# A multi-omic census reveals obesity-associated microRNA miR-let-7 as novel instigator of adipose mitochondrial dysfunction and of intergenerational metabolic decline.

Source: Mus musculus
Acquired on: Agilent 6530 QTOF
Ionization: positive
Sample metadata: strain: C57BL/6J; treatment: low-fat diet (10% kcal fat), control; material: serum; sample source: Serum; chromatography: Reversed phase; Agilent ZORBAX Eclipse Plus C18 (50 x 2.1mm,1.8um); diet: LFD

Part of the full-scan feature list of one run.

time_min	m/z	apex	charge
2.39	233.060	5.3e3	-
2.39	149.019	4.9e3	-
2.43	189.102	5.0e3	1
2.50	294.017	9.1e3	1
2.52	268.176	6.1e3	1
2.53	144.065	5.2e3	-
2.54	102.014	4.5e3	-
2.54	187.058	2.3e4	1
2.55	165.076	1.0e4	-
2.55	182.102	8.9e3	-
2.57	173.078	1.3e5	1
2.57	151.096	6.2e4	1
2.57	168.123	2.1e4	1
2.57	89.060	5.8e3	1
2.57	189.053	6.5e3	1
2.58	262.165	1.2e4	1
2.70	43.055	5.0e3	-
2.71	84.081	5.2e3	-
2.73	160.076	1.3e5	1
2.73	177.103	1.3e5	1
2.73	353.197	9.2e3	1
2.74	118.086	7.9e3	-
2.74	415.119	6.6e3	1
2.75	114.066	4.7e3	-
2.81	182.985	9.0e3	-
2.92	115.040	5.2e3	-
2.93	339.155	5.7e3	1
2.95	122.093	6.1e3	-
2.97	106.086	4.8e3	-
3.04	285.083	4.8e3	1
3.13	189.102	7.2e3	1
3.17	141.958	1.6e4	-
3.29	247.129	2.6e4	1
3.31	144.065	1.3e4	-
3.37	209.092	1.4e4	1
3.37	320.097	5.0e3	-
3.41	279.102	7.0e3	1
3.42	89.507	7.8e3	-
3.45	233.100	5.5e3	-
3.46	505.225	4.5e3	1
3.49	378.133	5.0e3	-
3.50	166.087	1.5e6	1
3.50	120.081	3.0e5	-
3.50	103.054	2.1e4	1
3.50	131.049	1.3e4	1
3.50	149.059	8.8e3	1
3.50	107.049	8.4e3	-
3.50	77.039	8.1e3	1
3.57	406.712	1.2e5	2
3.57	812.414	3.0e4	1
3.57	397.707	5.0e3	2
3.57	834.395	4.7e3	1
3.57	328.139	4.7e3	-
3.58	319.116	6.9e4	1
3.58	146.081	4.7e4	1
3.58	341.097	4.4e4	1
3.58	76.040	2.1e4	-
3.58	363.079	2.0e4	1
3.58	357.070	6.7e3	1
3.59	127.050	2.2e4	-
3.59	243.097	4.5e3	-
3.61	923.012	9.1e3	-
3.61	296.170	7.0e3	1
3.62	318.153	4.4e3	-
3.62	308.033	6.3e4	1
3.62	330.014	1.6e4	-
3.62	198.074	5.4e3	-
3.65	276.181	5.1e3	1
3.65	178.122	5.5e3	-
3.66	290.160	1.3e4	1
3.67	231.085	1.5e4	-
3.67	312.201	7.0e3	-
3.67	158.003	8.3e3	-
3.69	311.124	3.0e4	1
3.71	201.074	5.3e3	-
3.75	302.122	1.8e4	-
3.76	384.115	1.7e4	1
3.76	216.086	4.5e3	-
3.77	217.105	3.9e5	1
3.77	195.123	2.7e5	1
3.77	212.149	2.9e4	-
3.77	233.079	1.4e4	1
3.78	220.118	2.2e4	1
3.79	231.084	1.2e5	1
3.79	209.102	7.2e4	1
3.79	226.129	1.5e4	-
3.79	461.160	7.4e3	-
3.80	483.142	8.8e3	-
3.80	178.053	5.1e3	-
3.80	247.058	4.9e3	-
3.80	363.142	6.9e4	1
3.80	385.123	2.7e4	1
3.81	253.066	1.6e4	-
3.81	407.107	5.2e3	-
3.82	520.275	4.5e4	2
3.82	340.195	4.4e3	-
3.83	121.051	2.0e5	-
3.83	232.155	6.7e4	1
3.83	922.010	4.3e4	-
3.83	143.036	8.7e3	-
3.83	277.126	5.3e3	1
3.83	377.121	5.0e3	-
3.84	279.134	4.7e3	-
3.84	248.097	5.0e3	-
3.85	122.055	1.8e4	1
3.86	101.079	5.5e3	-
3.89	232.155	2.8e5	1
3.89	254.136	5.2e3	-
3.91	100.076	8.5e4	-
3.92	521.223	8.1e3	2
3.93	407.168	7.3e4	1
3.93	429.149	3.6e4	1
3.93	451.132	8.4e3	1
3.93	140.068	5.9e3	-
3.94	346.146	1.4e4	1
3.94	324.164	4.5e3	-
3.95	275.110	1.0e4	-
3.96	367.150	1.9e4	1
3.96	618.309	7.5e3	1
3.96	304.176	1.2e4	1
3.96	187.089	7.3e3	-
3.98	261.132	4.1e5	1
3.98	239.150	3.3e5	1
3.98	256.176	1.5e5	1
3.98	277.106	2.6e4	1
4.00	245.101	5.1e3	-
4.00	253.128	6.2e4	1
4.00	585.796	9.1e3	2
4.01	275.111	2.2e5	1
4.01	270.155	5.5e4	1
4.01	297.093	1.0e4	-
4.01	549.213	9.9e3	-
4.02	291.084	2.5e4	1
4.02	527.590	4.9e3	-
4.02	146.060	3.0e4	1
4.02	159.092	2.7e4	1
4.02	457.218	1.6e4	1
4.02	243.054	1.4e4	-
4.02	130.065	1.1e4	-
4.02	495.159	8.3e3	1
4.02	142.065	6.0e3	-
4.02	667.195	5.0e3	-
4.02	979.947	4.7e3	2
4.03	205.098	1.9e6	1
4.03	188.071	6.6e5	1
4.03	473.176	7.5e4	1
4.03	451.194	4.6e4	1
4.03	409.187	4.6e4	1
4.03	132.082	1.9e4	-
4.03	144.080	1.6e4	1
4.03	227.079	1.4e4	-
4.03	143.072	1.3e4	-
4.03	489.150	8.9e3	1
4.03	170.060	6.6e3	-
4.03	443.239	4.8e3	-
4.03	117.059	4.8e3	-
4.04	898.921	1.6e5	2
4.04	925.879	7.1e3	2
4.04	599.617	1.5e5	3
4.04	909.910	1.0e4	2
4.04	289.090	6.9e3	-
4.07	457.757	5.4e3	2
4.07	565.933	9.7e3	3
4.07	848.397	5.9e3	2
4.08	261.145	9.1e4	1
4.08	390.172	7.0e3	-
4.08	558.257	6.9e3	1
4.09	849.346	1.8e4	2
4.09	889.323	1.3e4	2
4.09	900.316	7.5e3	2
4.09	143.106	4.4e3	-
4.10	367.150	1.4e4	-
4.10	517.203	3.6e4	1
4.11	495.221	4.2e4	1
4.11	539.186	4.8e3	-
4.12	300.203	2.8e5	1
4.12	305.158	2.5e5	1
4.12	283.176	1.3e5	1
4.12	321.132	1.9e4	1
4.12	318.169	8.8e3	3
4.12	476.749	5.9e3	2
4.15	319.137	1.7e5	1
4.15	314.181	1.2e5	1
4.15	297.155	4.1e4	1
4.15	335.110	1.7e4	-
4.15	341.119	1.5e4	1
4.16	289.126	8.4e3	-
4.16	407.160	5.4e3	-
4.16	559.492	5.0e3	-
4.17	559.293	6.1e3	-
4.18	158.081	8.2e3	1
4.18	231.120	6.9e3	-
4.18	209.138	6.2e3	-
4.19	539.247	4.4e4	1
4.19	561.229	4.0e4	1
4.19	295.130	3.3e4	1
4.19	556.273	1.8e4	1
4.20	276.129	5.7e3	-
4.21	210.113	1.4e4	1
4.21	232.095	1.1e4	1
4.22	344.229	2.7e5	1
4.22	349.184	1.1e5	1
4.22	327.202	4.6e4	1
4.22	365.158	1.3e4	1
4.22	192.069	4.6e3	-
4.23	318.194	2.0e4	-
4.23	901.894	7.6e3	2
4.23	114.089	4.7e3	-
4.23	246.170	2.1e4	1
4.23	712.831	7.6e3	2
4.24	831.859	2.3e4	2
4.24	547.582	1.5e4	3
4.25	820.870	2.5e5	2
4.25	476.272	8.9e3	-
4.25	771.294	4.0e4	2
4.25	605.255	2.5e4	1
4.25	583.272	1.6e4	1
4.25	600.299	1.5e4	1
4.25	811.272	4.7e3	2
4.26	838.231	7.1e3	2
4.26	782.284	6.9e3	2
4.26	823.254	4.8e3	2
4.26	358.208	1.0e5	1
4.26	363.163	8.8e4	1
4.26	341.181	1.3e4	-
4.26	379.137	8.8e3	1
4.26	729.369	5.2e3	2
4.27	160.097	1.4e4	-
4.28	333.152	5.5e3	1
4.28	246.170	2.5e4	1
4.28	328.196	6.6e3	-
4.29	130.159	1.8e4	1
4.29	770.344	1.3e4	2
4.29	317.121	8.0e3	1
4.29	276.127	1.3e4	1
4.29	577.765	1.2e4	2
4.30	217.098	2.6e4	1
4.30	118.086	4.5e3	-
4.31	388.255	1.5e5	1
4.31	393.210	4.3e4	1
4.31	377.185	3.6e4	1
4.31	371.228	1.6e4	1
4.31	649.280	1.4e4	1
4.31	627.298	1.4e4	1
4.31	644.325	1.2e4	1
4.31	409.182	7.3e3	-
4.33	270.191	1.3e4	-
4.33	275.147	1.1e4	-
4.33	253.165	7.5e3	1
4.34	453.235	3.3e4	1
4.34	334.140	1.4e4	1
4.35	402.234	7.8e4	1
4.35	407.189	4.1e4	1
4.35	260.090	2.5e4	-
4.35	220.097	1.8e4	1
4.35	497.190	9.9e3	1
4.35	429.171	9.8e3	1
4.35	423.163	7.9e3	1
4.35	385.207	6.1e3	-
4.36	215.125	1.7e4	-
4.36	347.158	7.5e3	2
4.36	688.350	7.2e3	1
4.36	693.306	5.8e3	1
4.36	336.166	5.3e3	2
4.36	671.324	5.3e3	1
4.37	372.223	7.3e3	1
4.38	166.087	1.2e4	1
4.38	415.253	5.9e3	-
4.39	432.281	7.3e4	1
4.39	437.236	2.0e4	1
4.39	308.033	1.7e4	-
4.39	160.097	1.4e4	-
4.39	330.015	8.4e3	-
4.39	226.144	6.0e3	-
4.39	76.040	4.8e3	-
4.39	361.148	6.4e3	1
4.39	356.191	4.6e3	-
4.40	160.133	1.8e4	1
4.41	122.060	4.3e4	1
4.41	369.171	5.8e3	2
4.41	366.694	5.3e3	2
4.42	802.903	1.8e4	2
4.42	446.259	3.6e4	1
4.42	127.112	2.8e4	1
4.42	343.137	2.2e4	1
4.42	451.214	1.6e4	1
4.42	473.196	5.0e3	-
4.43	275.102	6.3e3	-
4.44	149.024	5.5e3	-
4.44	314.217	9.5e3	-
4.45	476.306	3.6e4	1
4.45	481.261	1.2e4	1
4.45	416.249	5.3e3	-
4.46	388.706	5.9e3	2
4.46	497.136	5.7e3	1
4.47	215.126	5.4e4	1
4.47	193.144	2.4e4	1
4.48	400.219	4.5e3	1
4.49	490.286	1.9e4	1
4.49	495.242	9.1e3	1
4.50	180.066	4.6e3	-
4.51	520.333	2.0e4	1
4.51	1044.428	6.2e3	1
4.51	525.288	5.6e3	1
4.51	316.213	8.9e3	-
4.52	358.243	5.8e3	1
4.53	298.163	5.9e3	-
4.55	534.311	9.0e3	1
4.55	584.274	7.0e3	1
4.56	564.358	1.2e4	1
4.56	344.209	5.3e3	1
4.57	176.038	8.0e3	-
4.57	224.041	6.7e3	-
4.58	210.110	1.4e4	1
4.58	170.118	5.7e3	-
4.58	271.117	5.5e3	-
4.60	608.385	8.1e3	1
4.61	226.105	5.4e3	-
4.61	263.069	5.5e4	1
4.61	285.051	1.3e4	1
4.61	525.129	4.8e3	-
4.62	225.110	5.6e3	-
4.63	172.098	7.0e3	-
4.64	319.139	1.3e4	1
4.64	316.213	5.9e3	-
4.64	341.122	4.9e3	1
4.64	336.166	4.5e3	1
4.64	652.412	4.5e3	1
4.66	427.199	4.8e3	-
4.67	260.186	6.2e4	1
4.67	137.132	4.4e3	1
4.67	304.211	5.2e3	1
4.68	194.082	2.6e4	1
4.69	251.103	6.2e3	1
4.71	174.112	8.1e3	-
4.71	226.144	3.7e4	1
4.72	266.136	1.7e4	1
4.72	252.122	7.6e3	-
4.73	312.142	1.4e4	1
4.79	351.060	5.1e3	-
4.80	307.095	4.3e5	1
4.80	329.077	1.5e5	1
4.80	613.181	1.5e5	1
4.80	635.163	8.7e4	1
4.80	657.145	4.2e4	1
4.80	345.048	1.4e4	1
4.80	651.131	1.1e4	1
4.80	667.100	9.1e3	1
4.80	361.014	7.9e3	1
4.80	973.186	6.6e3	1
4.80	673.119	6.0e3	1
4.80	181.011	4.6e3	2
4.80	304.191	2.1e4	1
4.80	985.214	4.7e3	1
4.81	296.150	4.5e3	-
4.82	811.402	6.3e4	1
4.83	833.384	2.3e4	1
4.83	406.206	1.2e4	2
4.83	933.460	7.3e4	2
4.83	944.450	2.4e4	2
4.83	622.643	2.3e4	3
4.85	174.113	1.0e4	1
4.87	285.132	7.5e3	-
4.88	376.138	7.3e3	1
4.89	417.129	5.3e3	-
4.90	174.113	1.6e4	1
4.92	351.122	6.7e4	1
4.93	701.236	5.8e3	1
4.94	373.103	2.1e4	1
5.01	439.113	6.2e3	-
5.02	395.148	3.6e5	1
5.02	417.130	2.7e5	1
5.02	833.250	2.4e4	1
5.02	789.287	2.1e4	1
5.02	433.102	1.9e4	1
5.02	811.267	4.6e3	-
5.09	439.174	4.8e5	1
5.09	461.156	2.8e5	1
5.09	477.128	2.5e4	1
5.09	921.302	2.1e4	1
5.09	937.277	4.6e3	1
5.10	308.150	6.8e3	1
5.11	483.138	9.7e3	1
5.15	483.200	4.3e5	1
5.15	505.182	2.4e5	1
5.15	521.154	2.3e4	1
5.15	1009.354	1.0e4	1
5.19	163.133	5.0e3	1
5.20	527.226	3.9e5	1
5.20	549.208	2.0e5	1
5.20	544.252	4.1e4	1
5.20	565.180	2.1e4	1
5.24	571.252	2.1e5	1
5.24	593.234	1.3e5	1
5.24	609.206	1.4e4	1
5.25	588.279	9.7e4	1
5.25	615.217	3.4e4	1
5.25	631.190	4.4e3	-
5.28	632.304	8.6e4	1
5.28	615.276	8.4e4	1
